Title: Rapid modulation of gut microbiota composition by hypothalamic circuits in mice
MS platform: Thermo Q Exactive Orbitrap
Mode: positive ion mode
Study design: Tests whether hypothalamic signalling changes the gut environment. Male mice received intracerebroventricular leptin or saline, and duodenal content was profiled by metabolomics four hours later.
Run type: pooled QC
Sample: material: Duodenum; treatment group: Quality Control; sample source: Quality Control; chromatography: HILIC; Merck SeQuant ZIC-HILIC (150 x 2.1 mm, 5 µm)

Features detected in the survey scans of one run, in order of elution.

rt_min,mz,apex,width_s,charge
7.48,505.1923,5.1e5,13,1
7.48,439.2911,4.3e5,23,1
7.48,514.3021,4.2e5,13,-
7.48,73.0760,3.7e5,13,-
7.48,196.0967,2.6e5,13,-
7.48,124.0756,2.6e5,13,-
7.48,267.1447,2.2e5,13,-
7.48,529.2612,8.6e4,13,-
7.48,367.1272,6.5e4,20,-
7.48,163.0615,5.9e4,29,-
7.48,180.1018,5.3e4,26,-
7.48,263.1386,4.9e4,23,-
7.48,136.1120,4.8e4,23,-
7.53,362.2096,1.8e6,13,1
7.53,130.1590,1.6e6,52,1
7.53,221.0952,1.5e6,13,-
7.53,122.0963,3.9e5,45,-
7.53,148.0967,3.8e5,29,-
7.53,514.3595,3.5e5,29,1
7.53,70.0652,3.5e5,26,-
7.53,131.0895,3.5e5,42,-
7.53,270.1333,2.2e5,49,-
7.53,540.3751,2.0e5,26,-
7.53,61.0286,1.9e5,46,-
7.53,126.0549,1.6e5,16,-
7.53,246.1698,1.4e5,13,-
7.53,145.1334,1.4e5,55,-
7.53,81.0470,1.4e5,55,-
7.53,218.1038,1.2e5,20,-
7.53,558.3856,1.1e5,26,-
7.53,501.2658,1.0e5,29,-
7.53,332.2171,9.6e4,32,-
7.53,604.3166,8.6e4,26,-
7.53,227.1752,8.4e4,20,-
7.53,83.0730,7.5e4,29,-
7.53,129.0657,7.3e4,39,-
7.53,139.1189,6.8e4,29,-
7.53,197.0008,6.5e4,26,-
7.53,93.0447,6.5e4,98,-
7.53,168.1230,5.8e4,29,-
7.53,787.6030,5.0e4,13,-
7.53,155.0814,4.6e4,26,-
7.59,415.2908,1.4e6,23,1
7.59,118.1225,7.5e5,20,-
7.59,279.0793,6.8e5,13,-
7.59,116.0705,5.7e5,58,-
7.59,72.0808,4.1e5,29,-
7.59,532.2934,3.4e5,13,-
7.59,586.3594,1.6e5,36,1
7.59,122.0600,1.0e5,39,-
7.59,98.0600,7.2e4,32,-
7.59,181.9881,4.6e4,23,-
7.64,88.0756,1.4e6,39,-
7.64,413.2752,5.6e5,19,1
7.64,304.2114,4.8e5,16,-
7.64,182.0480,4.6e5,16,-
7.64,88.0392,4.1e5,58,-
7.64,141.1133,3.1e5,36,-
7.64,230.1519,3.0e5,16,-
7.64,86.0599,2.5e5,58,-
7.64,232.1673,2.0e5,16,-
7.64,106.0525,1.0e5,39,-
7.64,96.0573,6.7e4,62,-
7.69,318.1808,1.4e6,13,-
7.69,768.5528,7.0e5,13,1
7.69,83.0803,4.8e5,19,-
7.69,83.0396,4.2e5,23,-
7.69,142.0263,3.7e5,13,-
7.69,445.2476,2.7e5,16,-
7.69,229.1454,2.6e5,16,-
7.69,171.1491,2.3e5,55,-
7.69,229.1663,2.2e5,19,-
7.69,614.3296,2.2e5,16,-
7.69,486.3280,1.6e5,29,-
7.69,517.3299,1.3e5,26,-
7.69,83.0670,1.3e5,88,-
7.69,151.0964,1.0e5,49,-
7.69,153.0656,8.6e4,26,-
7.69,520.5082,7.7e4,42,-
7.69,119.0895,5.7e4,32,-
7.69,71.0491,4.7e4,26,-
7.75,376.2224,1.1e6,16,1
7.75,146.1174,9.7e5,16,-
7.75,508.3395,8.5e5,13,-
7.75,110.0200,6.6e5,13,-
7.75,304.1021,6.5e5,16,-
7.75,67.0418,6.4e5,39,-
7.75,204.1228,6.3e5,16,-
7.75,101.0596,6.3e5,13,-
7.75,679.3822,6.1e5,10,-
7.75,348.1943,5.6e5,13,-
7.75,122.0270,4.5e5,42,-
7.75,60.0808,4.2e5,13,-
7.75,506.3238,2.4e5,19,-
7.75,96.0807,2.4e5,13,-
7.75,156.1382,2.2e5,58,-
7.75,185.1284,1.9e5,23,-
7.75,60.0807,1.7e5,45,-
7.75,171.1129,1.6e5,16,-
7.75,195.1227,1.5e5,55,-
7.75,150.0583,1.4e5,42,-
7.75,92.0026,1.4e5,16,-
7.75,230.1862,1.3e5,16,-
7.75,316.2128,1.2e5,13,-
7.75,111.0201,1.2e5,55,-
7.75,83.0692,1.2e5,52,-
7.75,131.5334,1.1e5,52,-
7.75,172.1329,1.1e5,36,-
7.75,142.0864,1.1e5,19,-
7.75,95.0572,9.9e4,36,-
7.75,83.0495,9.6e4,118,-
7.75,306.2789,9.5e4,45,-
7.75,83.0529,8.9e4,42,-
7.75,107.0603,8.9e4,26,-
7.75,83.0470,8.8e4,52,-
7.75,120.0654,8.2e4,55,-
7.75,388.2537,7.7e4,58,-
7.75,128.0705,7.6e4,29,-
7.75,123.0854,7.0e4,52,-
7.75,109.0223,6.7e4,39,-
7.75,105.9533,6.6e4,29,-
7.75,126.0660,6.4e4,26,-
7.75,81.0253,6.3e4,85,-
7.75,491.2340,5.9e4,23,-
7.75,112.0869,5.4e4,23,-
7.75,91.0947,4.8e4,45,-
7.80,188.1278,1.3e6,13,-
7.80,160.1421,1.3e6,16,-
7.80,507.2730,1.0e6,13,-
7.80,160.1886,8.7e5,13,-
7.80,160.0802,8.5e5,16,-
7.80,459.3172,2.5e5,19,-
7.80,103.9552,1.3e5,52,-
7.80,130.5332,8.2e4,52,-
7.80,80.0368,7.2e4,49,-
7.80,97.0396,6.1e4,32,-
7.80,81.0644,5.7e4,65,-
7.85,394.1790,9.3e5,13,-
7.85,352.1649,9.3e5,10,-
7.85,449.2754,5.0e5,13,-
7.85,128.0818,4.8e5,13,-
7.85,274.1756,4.4e5,19,-
7.85,267.1334,4.3e5,10,-
7.85,88.1119,3.3e5,58,-
7.85,360.2022,2.5e5,19,-
7.85,447.2614,2.4e5,19,-
7.85,476.2763,2.2e5,13,-
7.85,268.1034,1.8e5,16,-
7.85,459.2631,1.7e5,36,-
7.85,290.1957,1.7e5,13,-
7.85,526.3595,1.6e5,16,-
7.85,500.3441,1.6e5,19,-
7.85,360.1937,1.6e5,19,-
7.85,109.0760,1.5e5,16,-
7.85,141.1022,1.3e5,32,-
7.85,332.2066,1.0e5,13,-
7.85,138.0550,9.7e4,13,-
7.85,111.0553,9.7e4,49,-
7.85,168.0653,9.4e4,39,-
7.85,125.0709,8.0e4,49,-
7.85,344.2273,6.7e4,62,-
7.85,124.0868,6.7e4,19,-
7.85,113.0708,6.6e4,49,-
7.85,310.1758,6.1e4,32,-
7.91,316.1750,1.6e6,13,1
7.91,401.2753,1.4e6,16,1
7.91,206.0446,1.0e6,13,-
7.91,110.0200,7.5e5,23,-
7.91,343.2951,7.3e5,13,-
7.91,141.1134,4.2e5,16,-
7.91,427.2910,3.6e5,10,-
7.91,64.0159,3.3e5,39,-
7.91,546.3286,3.1e5,13,-
7.91,542.3546,3.0e5,10,-
7.91,105.0423,2.6e5,42,-
7.91,194.1174,1.5e5,26,-
7.91,473.2757,1.3e5,32,-
7.91,86.0962,1.0e5,13,-
7.91,127.0866,9.7e4,55,-
7.91,89.5066,8.9e4,52,-
7.91,197.0007,8.1e4,33,-
7.91,432.2800,7.9e4,49,-
7.91,69.0448,7.6e4,49,-
7.91,359.1442,6.2e4,13,-
7.91,532.3132,6.1e4,29,-
7.96,132.1018,1.7e6,19,1
7.96,74.0964,1.6e6,16,-
7.96,182.9850,8.4e5,42,-
7.96,155.0814,3.9e5,16,-
7.96,445.3016,3.4e5,20,-
7.96,425.2754,2.9e5,13,-
7.96,120.0807,2.7e5,26,-
7.96,79.9898,1.5e5,49,-
7.96,102.1277,1.2e5,29,-
7.96,224.0115,1.1e5,49,-
7.96,130.0611,6.7e4,52,-
7.96,189.1231,4.0e4,17,-
8.02,130.1225,1.8e6,10,-
8.02,854.5685,1.8e6,10,-
8.02,512.3439,1.2e6,13,1
8.02,334.1788,4.8e5,13,-
8.02,124.0757,3.8e5,13,-
8.02,433.2465,3.1e5,16,-
8.02,408.2486,3.0e5,13,-
8.02,472.3126,1.5e5,16,-
8.02,487.3116,1.4e5,13,-
8.02,81.0472,1.2e5,13,-
8.02,419.2317,7.4e4,17,-
8.02,329.3236,7.0e4,23,-
8.07,473.2963,3.5e5,13,-
8.13,413.2752,8.2e5,13,-
8.13,346.2329,6.6e5,13,1
8.13,794.6040,5.6e5,13,1
8.13,824.6142,3.6e5,13,1
8.13,318.1807,1.6e5,13,-
8.13,380.2174,1.1e5,27,-
8.18,217.1544,1.4e6,17,-
8.18,387.2595,1.1e6,13,-
8.18,76.0757,7.2e5,13,-
8.18,768.5525,4.6e5,13,-
8.18,350.2069,4.3e5,26,-
8.18,796.6179,2.6e5,13,-
8.18,431.2857,1.9e5,20,-
8.18,798.5936,1.6e5,13,-
8.18,140.0816,1.2e5,13,-
8.18,83.0694,7.8e4,33,-
8.18,83.0712,4.4e4,30,-
8.24,399.2595,7.6e5,17,1
8.24,116.1069,5.4e5,13,-
8.24,770.5666,3.4e5,10,-
8.24,443.2858,1.7e5,23,-
8.24,184.0643,1.2e5,20,-
8.30,144.0807,1.5e6,10,-
8.30,84.2827,7.3e5,13,-
8.30,167.0865,3.1e5,10,-
8.30,477.2701,1.8e5,13,-
8.35,772.5838,1.3e6,17,1
8.41,215.1386,1.6e6,13,-
8.41,336.1909,1.3e6,19,-
8.41,889.6987,1.0e6,10,1
8.41,732.5523,9.6e5,16,-
8.41,307.2221,9.3e5,13,-
8.41,746.6045,8.8e5,13,-
8.41,800.6150,7.2e5,20,1
8.41,744.5894,7.0e5,13,-
8.41,374.2279,4.0e5,26,-
8.46,526.3133,2.1e5,29,-
8.51,84.0807,1.2e6,23,-
8.51,429.2701,8.4e5,26,1
8.51,442.2652,4.9e5,13,-
8.51,477.2366,1.2e5,22,-
8.56,173.1284,1.4e6,13,-
8.56,385.2439,1.3e6,13,-
8.56,104.0794,1.2e6,16,-
8.56,74.0964,1.1e6,16,-
8.56,320.1631,7.8e5,19,-
8.56,810.5988,7.0e5,16,-
8.56,463.2545,6.2e5,13,-
8.56,530.2964,6.1e5,22,-
8.56,417.2702,5.8e5,19,-
8.56,762.5971,4.6e5,9,-
8.56,72.0804,3.0e5,19,-
8.56,204.1114,2.7e5,22,-
8.56,425.2756,2.4e5,16,-
8.56,174.1123,2.3e5,16,-
8.56,92.0020,2.1e5,22,-
8.56,569.3648,2.0e5,13,-
8.62,555.3093,1.7e6,10,-
8.62,130.0974,1.2e6,10,-
8.62,144.9821,1.2e6,26,-
8.62,137.0457,1.1e6,39,-
8.62,133.1086,9.1e5,10,-
8.62,484.3124,8.0e5,19,-
8.62,104.0775,7.0e5,19,-
8.62,182.9850,6.9e5,29,-
8.62,88.0757,6.6e5,13,-
8.62,360.2121,6.6e5,13,-
8.62,146.9802,6.6e5,26,-
8.62,326.2069,6.5e5,19,-
8.62,67.0417,6.2e5,35,-
8.62,360.1912,6.0e5,16,-
8.62,76.0757,5.4e5,16,-
8.62,533.3253,3.5e5,26,1
8.62,200.1644,3.4e5,23,-
8.62,85.0283,3.0e5,10,-
8.62,70.0651,2.7e5,16,-
8.62,488.3074,1.8e5,13,-
8.67,811.6676,1.1e6,10,-
8.67,785.6518,5.2e5,10,-
8.67,126.0661,5.0e5,19,-
8.67,147.1145,4.7e5,13,-
8.67,142.1227,3.6e5,23,-
8.67,445.2652,2.9e5,13,-
8.67,72.0807,2.6e5,19,-
8.67,504.2815,2.2e5,29,-
8.72,731.6055,1.8e6,10,1
8.72,389.2386,1.5e6,10,1
8.72,300.1913,1.3e6,29,-
8.72,302.1494,9.2e5,13,-
8.72,132.1115,8.4e5,13,-
8.72,231.1699,6.7e5,13,-
8.72,759.6340,5.6e5,10,-
8.72,141.1233,4.0e5,16,-
8.72,407.2285,3.5e5,13,-
8.72,205.1189,3.0e5,32,-
8.72,140.1253,2.9e5,16,-
8.72,515.3174,2.1e5,19,-
8.72,371.2282,1.9e5,19,-
8.72,364.1878,1.7e5,19,-
8.72,132.0661,1.6e5,19,-
8.72,457.2461,1.3e5,13,-
8.72,432.2797,1.2e5,45,-
8.78,161.0918,1.6e6,13,-
8.78,359.2281,1.5e6,29,1
8.78,701.5588,1.5e6,13,1
8.78,345.2126,1.1e6,13,1
8.78,90.0913,7.6e5,29,-
8.78,442.2654,7.1e5,13,-
8.78,415.2544,5.7e5,16,-
8.78,235.1106,5.6e5,16,-
8.78,83.0801,3.2e5,39,-
8.78,184.0644,3.1e5,13,-
8.78,132.1372,3.1e5,26,-
8.78,597.2861,2.0e5,13,-
8.78,437.2388,1.5e5,16,-
8.78,129.1043,1.3e5,19,-
8.78,559.3439,9.1e4,16,-
8.78,110.5217,8.5e4,16,-
8.83,383.2282,1.5e6,10,-
8.83,144.0807,1.0e6,19,-
8.83,132.0809,9.6e5,10,-
8.83,130.1086,6.1e5,16,-
8.83,719.5683,5.4e5,10,-
8.83,403.2002,4.9e5,10,-
8.83,83.0399,3.2e5,59,-
8.83,330.2017,2.7e5,13,-
8.83,878.5340,1.8e5,16,-
8.83,405.2140,1.5e5,35,-
8.83,82.0526,1.4e5,16,-
8.83,130.1225,8.9e4,23,-
8.83,344.2274,8.6e4,78,-
8.89,146.0600,1.7e6,10,-
8.89,82.0480,8.5e5,42,-
8.89,560.3076,4.5e5,16,1
8.89,391.2003,4.2e5,20,-
8.89,172.1191,3.7e5,13,-
8.89,359.1030,3.2e5,13,-
8.89,182.0480,2.7e5,20,-
8.89,474.2916,2.4e5,20,-
8.89,246.1331,2.0e5,13,-
8.89,112.0756,1.7e5,19,-
8.89,74.0600,1.6e5,45,-
8.89,158.1174,1.3e5,33,-
8.89,69.0448,9.1e4,23,-
8.89,101.0709,8.7e4,42,-
8.94,274.1757,1.2e6,20,1
8.94,114.0913,1.1e6,26,-
8.94,176.1280,1.0e6,20,-
8.94,184.0721,7.9e5,26,-
8.94,417.2338,7.3e5,10,-
8.94,223.1075,7.2e5,10,-
8.94,134.1175,7.1e5,23,-
8.94,120.1018,6.7e5,13,-
8.94,118.0861,6.7e5,42,-
8.94,346.1966,5.5e5,13,-
8.94,186.1124,4.8e5,10,-
8.94,114.0549,4.5e5,10,-
8.94,431.2494,3.7e5,16,-
8.94,204.0865,2.6e5,16,-
8.94,134.0811,1.6e5,10,-
8.94,423.2237,1.6e5,16,-
8.94,344.1636,1.2e5,23,-
8.94,476.2508,1.0e5,20,-
8.94,467.2498,8.4e4,20,-
9.00,550.3863,6.1e5,10,-
9.00,433.2652,5.2e5,13,-
9.00,659.3394,3.9e5,16,-
9.00,171.1491,2.8e5,20,-
9.00,430.2654,2.3e5,26,-
9.00,512.3066,2.0e5,13,-
9.00,393.2127,1.1e5,26,-
9.00,376.3204,7.5e4,68,-
9.05,267.1335,1.4e6,13,-
9.05,350.1736,3.7e5,26,-
9.05,113.0708,3.5e5,10,-
9.05,131.0912,2.0e5,33,-
9.05,822.4023,1.1e5,13,-
9.05,81.0417,1.0e5,23,-
9.05,96.0574,8.6e4,32,-
9.05,97.0396,4.3e4,29,-
9.11,138.0485,1.8e6,13,-
9.11,229.1544,1.6e6,13,-
9.11,482.3241,1.6e6,10,-
9.11,104.0528,1.2e6,10,-
9.11,158.0678,1.2e6,13,-
9.11,155.0686,1.1e6,10,-
9.11,102.0549,5.7e5,19,-
9.11,151.0552,4.4e5,10,-
9.11,486.2911,3.9e5,13,-
9.11,92.0025,3.5e5,16,-
